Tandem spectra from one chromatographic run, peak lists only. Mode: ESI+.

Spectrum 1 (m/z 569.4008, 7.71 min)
569.402,999
567.892,38
567.773,43
567.451,44
567.395,69
566.433,37
566.378,46
499.280,38
498.287,42
486.387,42
485.380,65
485.294,46
421.326,36
408.290,36
408.086,45
390.280,40
341.238,36
338.110,77
337.102,233
333.282,44
317.254,81
288.209,41
280.255,49
277.075,38
269.142,80
254.127,38
240.234,50
230.094,41
229.181,37
217.174,44
217.127,41
183.139,63
177.127,45
172.101,42
121.073,40
89.066,49

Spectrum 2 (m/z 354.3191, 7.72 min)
354.318,569
352.232,297
349.313,329
336.199,291
333.309,411
332.298,411
331.300,999
321.316,310
313.298,525
310.065,373
295.207,341
257.090,316
255.028,354
220.997,322
199.113,303
184.149,316
183.107,310
180.146,417
167.866,297
167.181,354
159.114,386
155.109,303
147.123,405
147.083,734
135.115,291
129.067,297
125.096,348
115.065,341
114.097,316
113.084,329
112.080,525
109.113,322
101.042,436
100.065,436
93.071,360
75.054,291

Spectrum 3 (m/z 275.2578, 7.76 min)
259.150,375
259.118,421
258.257,250
258.216,234
257.249,999
257.160,343
257.102,515
241.144,320
239.163,375
236.141,289
233.174,336
221.215,133
216.126,406
205.199,671
173.154,312
138.104,273
135.122,593
117.091,835
97.098,500
90.126,172
89.062,414

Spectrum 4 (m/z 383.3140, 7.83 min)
383.315,999
381.387,62
381.352,34
381.220,31
364.863,36
363.220,41
360.199,28
339.340,81
338.341,315
337.115,28
331.232,34
322.728,37
322.136,30
293.216,36
289.138,29
267.187,27
263.118,32
257.198,37
242.282,31
236.113,41
228.057,28
227.031,31
217.200,29
214.252,43
213.120,39
191.085,29
187.156,29
181.150,27
179.181,27
177.167,29
135.115,34
128.108,30
111.120,36
111.082,49
95.087,49
83.083,27

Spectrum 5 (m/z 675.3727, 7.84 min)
675.375,999
672.566,52
672.512,43
672.470,121
672.424,92
602.370,44
595.488,53
556.418,100
555.443,79
485.389,85
477.781,47
429.387,44
373.246,46
366.144,47
365.136,309
361.230,42
337.104,227
335.219,64
305.134,46
284.300,45
280.192,70
269.731,42
269.144,50
248.241,42
239.086,44
235.097,52
227.193,46
225.957,49
215.137,77
209.114,42
189.065,46
185.133,61
163.068,42
137.092,46
121.066,42
102.073,53

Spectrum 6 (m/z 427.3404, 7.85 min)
427.339,999
425.379,51
425.328,108
425.290,103
421.995,53
411.369,83
410.399,79
398.349,59
394.355,70
387.328,56
380.243,53
369.335,84
367.328,59
353.312,61
337.330,57
332.730,61
327.230,73
324.323,61
319.273,62
291.214,57
247.199,77
217.194,61
217.148,59
198.079,52
191.178,69
186.113,66
161.137,75
148.990,73
147.113,63
145.104,51
142.133,78
137.131,117
135.118,70
112.044,63
85.977,69
85.101,85

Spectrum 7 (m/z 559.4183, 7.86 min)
559.418,999
557.896,151
557.398,221
552.392,191
551.350,148
548.907,166
539.385,148
521.371,157
519.340,194
518.354,151
480.239,148
429.255,157
375.273,164
375.204,166
374.107,164
291.149,170
287.096,179
284.045,179
283.155,194
261.122,164
258.197,164
245.143,185
239.163,154
235.091,160
231.075,145
227.163,303
220.019,166
217.138,160
211.122,154
188.109,242
177.111,206
168.103,194
130.092,170
101.100,170
101.060,173
93.069,218

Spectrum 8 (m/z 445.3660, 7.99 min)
445.363,999
443.335,286
428.358,130
427.415,117
427.356,291
344.336,103
343.334,170
341.322,105
321.244,106
287.199,105
269.222,140
269.192,106
253.151,105
247.117,118
245.183,105
245.152,156
225.162,110
220.143,115
199.145,101
192.150,108
191.119,122
165.123,101
165.089,259
163.149,105
159.112,137
149.136,171
147.113,110
133.102,254
127.143,101
121.029,103
119.083,254
109.103,106
105.956,111
97.099,118
95.047,122
81.071,135

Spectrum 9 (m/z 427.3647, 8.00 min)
425.393,400
425.318,533
424.309,400
411.408,451
411.369,999
393.360,681
384.365,474
313.241,437
306.288,444
269.179,392
261.184,459
256.181,466
253.215,474
249.178,400
245.183,422
226.109,481
221.159,429
217.191,407
217.100,607
211.150,444
203.193,563
199.148,400
189.162,466
183.122,385
175.145,444
161.144,525
159.117,437
153.103,629
147.117,651
137.132,637
133.104,488
129.108,415
122.855,563
109.101,407
96.091,525
95.084,873

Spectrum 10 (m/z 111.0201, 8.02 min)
105.017,574
100.072,75
100.010,999
98.007,417
87.005,380

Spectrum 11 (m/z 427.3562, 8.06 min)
427.363,887
425.337,504
425.281,999
411.367,738
393.350,635
367.358,691
329.344,523
313.301,541
300.238,541
289.303,541
273.263,570
267.174,644
255.057,486
251.081,486
240.188,486
226.169,504
219.209,607
215.180,541
203.177,486
203.103,523
185.132,560
175.109,560
174.136,476
165.062,523
163.111,504
153.088,560
143.087,598
139.110,616
135.115,495
135.078,504
123.112,943
119.081,541
110.095,532
109.101,607
103.058,570
81.039,579

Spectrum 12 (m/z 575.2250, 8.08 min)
573.501,60
573.431,467
573.372,74
563.032,78
483.307,68
457.366,74
449.314,68
432.239,72
416.321,68
370.042,64
366.134,112
365.243,71
365.138,244
338.107,136
337.105,999
335.223,74
324.696,63
321.198,61
303.251,86
299.152,72
298.187,63
297.123,85
293.219,59
265.141,59
263.134,79
263.111,74
262.106,65
261.109,300
246.119,60
234.074,76
232.144,68
229.199,71
227.082,59
193.124,59
174.163,63
89.061,85

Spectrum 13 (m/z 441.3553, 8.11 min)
441.355,999
439.415,79
439.371,118
439.323,79
439.269,114
429.902,94
423.332,92
396.297,69
395.359,76
390.704,61
381.007,67
380.340,65
341.150,65
300.202,71
297.220,69
286.238,80
286.187,92
261.190,74
249.163,75
246.147,68
245.159,75
241.191,86
233.151,82
230.134,75
227.187,83
212.091,67
204.152,79
203.135,86
191.176,76
189.171,78
160.988,89
153.086,89
147.118,83
130.090,90
109.102,80
97.100,68

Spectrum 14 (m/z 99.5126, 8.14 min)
97.013,999
91.007,661

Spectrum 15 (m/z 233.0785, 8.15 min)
233.078,999
231.124,53
186.979,39
175.090,50
173.963,69
172.098,381
158.085,66
87.045,95
79.105,31

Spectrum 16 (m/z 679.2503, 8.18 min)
677.371,47
676.512,67
676.456,33
675.358,35
648.409,33
598.206,31
505.351,33
478.242,33
459.328,31
408.761,35
407.368,37
403.229,34
367.143,57
366.141,291
365.258,37
365.137,999
351.338,33
339.151,30
339.107,68
338.109,77
337.200,33
337.191,37
337.160,34
337.106,756
323.239,32
262.193,32
243.097,47
208.000,31
175.134,35
123.898,34
82.109,39

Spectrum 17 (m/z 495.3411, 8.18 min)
495.339,999
493.351,183
492.318,83
458.382,92
455.350,77
455.301,77
439.707,81
437.362,92
366.137,77
365.152,89
337.099,83
283.118,100
275.255,100
267.156,126
262.116,80
261.112,137
254.099,80
243.183,94
239.243,83
231.190,140
215.140,86
214.149,98
183.171,83
179.080,83
177.111,88
174.158,101
173.153,286
173.099,121
159.149,145
155.099,80
133.087,154
118.098,105
115.109,131
101.097,115
82.037,83

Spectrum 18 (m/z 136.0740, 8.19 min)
136.075,999
135.089,246
135.065,202

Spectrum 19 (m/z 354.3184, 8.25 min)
354.317,731
352.225,130
349.313,150
338.346,102
336.173,95
332.309,121
331.303,999
329.814,93
320.261,100
315.165,109
314.291,135
313.290,328
310.303,135
295.272,109
295.245,95
293.266,126
239.129,102
233.074,95
228.219,100
208.209,116
153.107,107
151.092,142
140.106,119
139.143,128
131.090,147
129.081,147
127.094,119
117.074,173
115.052,102
113.078,263
112.067,154
102.041,128
100.065,142
99.066,237
98.052,154
75.025,147

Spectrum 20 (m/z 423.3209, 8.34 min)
423.322,999
421.331,179
421.299,198
420.236,128
402.459,154
401.239,145
391.702,130
367.187,150
356.811,128
343.190,138
321.155,152
311.269,123
297.270,130
297.174,162
295.064,125
285.263,125
273.253,147
266.106,171
218.192,162
217.193,130
216.954,145
213.077,125
209.082,128
209.056,142
204.252,145
174.995,142
173.013,133
172.992,140
170.208,125
158.978,154
158.075,125
153.051,140
130.047,142
121.112,121
95.086,362
86.056,142

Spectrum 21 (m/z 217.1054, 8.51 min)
217.105,999
215.186,147
202.030,93
201.087,251
160.066,57
159.116,118
158.080,383
150.106,247
149.087,125
144.100,90
133.098,154
80.946,247

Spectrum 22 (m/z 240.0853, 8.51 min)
240.084,999
238.183,256
224.150,311
221.195,299
214.079,335
198.099,207
195.121,341
190.838,30
186.227,238
180.034,213
176.028,177
174.903,219
174.058,104
172.100,231
165.081,347
163.077,664
159.184,91
158.971,177
158.082,408
156.099,225
149.058,286
141.981,256
138.090,122
135.115,323
128.111,55
128.046,432
123.116,262
117.089,384
107.124,335
105.035,609

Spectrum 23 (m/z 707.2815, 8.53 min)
705.520,61
705.469,107
704.530,79
703.594,59
702.103,56
680.478,66
620.407,88
562.211,53
491.365,53
433.152,69
423.152,63
417.230,63
370.241,59
369.320,79
369.205,62
369.174,51
368.136,59
367.152,106
367.128,90
366.138,240
365.357,55
365.180,184
365.137,999
353.278,54
349.261,69
337.104,218
332.194,73
261.108,155
233.172,59
227.160,56
215.122,68
204.161,58
186.118,67
163.076,61
157.121,73
108.087,80

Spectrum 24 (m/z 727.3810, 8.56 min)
725.818,91
725.489,61
725.193,72
724.516,45
723.954,55
711.552,53
691.443,61
687.434,53
686.433,83
685.438,117
681.884,50
667.425,51
413.268,62
391.349,45
387.246,46
361.325,52
339.112,115
338.110,352
337.203,48
337.106,999
336.185,52
303.220,57
272.127,47
254.089,44
244.167,51
243.169,56
233.184,56
199.133,59
186.056,50
179.842,64
177.114,90
157.116,45
133.089,75
115.074,53
91.975,56
89.053,49

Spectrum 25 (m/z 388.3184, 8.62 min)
388.320,999
386.298,173
372.237,124
371.317,121
370.241,128
369.320,136
369.247,189
353.241,79
349.172,151
347.176,143
342.317,162
340.074,106
330.218,121
329.211,132
322.918,143
289.128,207
260.088,189
244.232,158
214.155,34
201.169,181
184.886,170
182.061,204
178.174,83
167.030,215
149.919,90
149.131,79
149.047,222
149.028,302
136.125,19
113.138,279
112.109,173

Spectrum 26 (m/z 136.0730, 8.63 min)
136.070,870
127.952,854
119.064,838
117.964,789
109.075,999

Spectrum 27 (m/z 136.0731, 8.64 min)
136.076,999
92.052,257

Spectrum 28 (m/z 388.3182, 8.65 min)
388.318,999
386.205,127
372.229,137
371.251,127
369.128,125
368.391,97
352.800,117
351.337,132
349.101,100
344.259,70
344.123,95
342.322,135
340.347,152
330.775,145
329.248,187
324.341,122
321.222,137
314.830,72
314.326,77
314.223,132
302.168,105
296.328,70
255.228,135
235.094,87
224.084,110
215.026,167
186.078,92
184.894,137
175.053,145
172.100,140
149.070,125
149.023,147
89.059,117

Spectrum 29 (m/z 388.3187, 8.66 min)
388.318,999
386.302,144
385.709,37
371.227,118
368.376,144
342.359,125
342.312,354
341.344,258
341.179,140
331.169,243
325.922,254
325.144,147
324.327,225
319.188,103
303.847,103
279.250,37
268.202,66
262.109,195
251.232,18
251.116,118
245.041,52
240.071,170
237.760,100
222.094,162
214.152,162
177.074,184
175.053,188
149.031,166
135.115,29
133.089,232
115.076,217
89.057,184
80.949,265

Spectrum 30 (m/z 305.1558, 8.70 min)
305.156,999
303.286,197
303.199,280
303.137,256
302.141,128
294.187,344
289.273,153
287.163,182
286.053,217
285.178,226
283.058,310
278.056,197
276.106,236
268.062,280
264.118,217
260.826,217
260.156,157
257.192,113
256.211,187
246.013,217
205.191,261
201.093,162
200.107,197
200.068,143
191.102,300
153.066,310
143.892,305
141.983,167
139.991,217
135.069,266
127.974,246
89.027,202

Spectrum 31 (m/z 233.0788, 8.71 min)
233.080,999
217.133,134
215.087,186
190.127,78
190.092,60
183.104,136
180.173,53
178.108,87
175.127,115
175.077,101
172.097,502
165.062,129
150.099,71
124.150,21
124.091,122
87.046,129
86.082,120
83.062,131
76.912,101

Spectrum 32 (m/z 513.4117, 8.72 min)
513.412,999
511.387,83
511.299,74
510.460,70
510.100,63
479.229,58
469.370,80
469.331,57
459.260,74
451.361,90
445.043,71
418.254,84
408.191,64
365.146,65
352.957,83
335.147,84
330.247,55
320.835,84
282.134,87
279.088,63
269.043,55
268.111,74
267.148,57
263.166,67
254.097,85
245.097,90
233.076,57
223.151,68
216.071,67
200.110,91
186.112,84
184.884,57
168.139,65
163.078,81
160.104,92
142.943,141

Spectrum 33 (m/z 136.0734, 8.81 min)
136.071,999
107.087,149
96.041,203
95.067,162

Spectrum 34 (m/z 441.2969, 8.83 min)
441.299,999
439.773,63
439.349,94
439.237,52
438.694,76
438.505,69
435.273,55
431.747,87
426.385,54
422.345,73
398.246,51
366.144,46
352.804,45
337.089,51
331.198,52
315.159,126
301.208,53
293.246,56
273.161,52
271.124,47
270.087,52
268.104,48
254.102,67
248.069,54
239.145,52
221.180,78
203.182,51
202.862,45
193.102,58
191.170,60
186.110,61
184.894,59
149.136,62
129.103,76
126.132,61
107.965,56

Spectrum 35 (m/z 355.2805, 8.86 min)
355.281,999
353.356,184
353.278,124
351.718,37
337.162,126
336.334,98
315.818,100
302.248,121
300.119,112
296.137,89
294.132,117
287.214,110
285.216,75
268.205,117
257.214,84
242.845,100
237.254,110
233.162,117
219.206,42
195.138,131
189.076,103
172.099,86
143.120,26
125.096,145
124.086,100
107.085,86
101.069,131

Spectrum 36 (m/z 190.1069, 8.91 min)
190.110,963
180.212,336
174.097,245
172.085,265
162.895,92
149.070,178
146.070,235
134.098,260
131.089,316
130.087,754
107.072,296
87.042,999
84.041,270

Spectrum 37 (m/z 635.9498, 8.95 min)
635.949,866
633.915,347
633.461,780
633.394,816
627.444,296
561.363,347
504.377,311
487.345,301
435.863,290
365.136,474
337.102,423
330.242,285
311.231,464
307.274,321
302.227,321
301.222,285
291.217,285
272.698,311
253.301,296
231.191,469
225.139,347
214.154,999
211.103,413
174.155,296
173.154,464
157.119,377
145.118,316
131.069,301
117.090,418
115.115,714
99.047,285
81.032,316

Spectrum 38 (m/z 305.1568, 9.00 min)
305.156,999
303.196,181
303.147,258
303.122,250
290.092,258
287.160,157
286.089,153
277.257,20
251.169,234
245.931,161
245.128,185
239.083,254
207.134,346
205.131,145
202.103,262
196.058,294
177.071,218
156.872,298
138.909,222

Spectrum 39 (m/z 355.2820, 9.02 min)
355.285,999
353.387,114
353.353,208
353.125,60
352.860,49
338.341,59
322.139,49
320.266,72
312.826,63
311.225,59
310.345,35
309.285,42
308.223,82
280.305,49
275.212,96
242.071,84
240.207,46
236.756,59
227.961,63
226.948,57
220.028,53
219.097,53
213.031,63
190.808,61
186.113,70
174.100,59
172.101,77
165.175,64
163.091,65
162.059,38
149.085,91
144.100,49
124.088,78
105.029,60
102.092,45

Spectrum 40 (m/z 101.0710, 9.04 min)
101.071,999
82.937,330
79.017,410

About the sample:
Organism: Homo sapiens
Instrument: maXis (Bruker Daltonics maXis series)
Preparation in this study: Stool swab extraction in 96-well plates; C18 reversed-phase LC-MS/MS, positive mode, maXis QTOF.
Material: human stool
Study: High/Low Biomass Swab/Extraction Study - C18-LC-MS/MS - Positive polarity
